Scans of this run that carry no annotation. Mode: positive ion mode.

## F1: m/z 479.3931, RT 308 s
strong (>30%): 204.088
medium (5-30%): 186.077 168.067 205.091
weak (<5%): 276.110 176.970

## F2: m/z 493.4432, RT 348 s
strong (>30%): 204.088
medium (5-30%): 186.077 290.125 168.066 205.091 176.970

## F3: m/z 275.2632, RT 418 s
strong (>30%): 183.103 258.135
medium (5-30%): 212.129 223.095 198.114 184.134 165.092 176.970

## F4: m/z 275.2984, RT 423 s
strong (>30%): 258.135 212.129
medium (5-30%): 198.114 259.139 184.134 243.135
weak (<5%): 169.087

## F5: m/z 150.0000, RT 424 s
strong (>30%): 150.129
medium (5-30%): 148.721

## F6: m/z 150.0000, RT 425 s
strong (>30%): 150.129
medium (5-30%): 148.721

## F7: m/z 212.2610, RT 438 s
strong (>30%): 195.093
medium (5-30%): 196.096

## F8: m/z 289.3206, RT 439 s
strong (>30%): 212.120
medium (5-30%): 195.093 212.117 212.122 213.123 272.151

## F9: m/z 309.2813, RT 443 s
strong (>30%): 180.103
medium (5-30%): 212.119 225.150 181.106 170.119 292.120 257.249 163.076
weak (<5%): 224.130 176.970

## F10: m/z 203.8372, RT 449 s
strong (>30%): 202.160 176.970

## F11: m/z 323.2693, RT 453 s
strong (>30%): 180.103
medium (5-30%): 170.119 181.106 306.135 163.076

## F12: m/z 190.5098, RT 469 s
strong (>30%): 176.970

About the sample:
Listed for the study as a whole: Synechococcus, environmental samples
Mass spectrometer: solariX
Study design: Interlaboratory study of marine dissolved organic matter and algae extracts analysed by LC-MS. Samples A (with 5, 15 and 45 M additions or dilutions) and M are run in triplicate alongside a blank and a QC.
Preparation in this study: Solid-phase extraction of DOM (PPL), LC-MS/MS in positive mode on a solariX instrument.
Method: positive mode MS2, solariX
Material: marine dissolved organic matter extract
Title: DOM Interlab-LCMS 2021- Lab 023
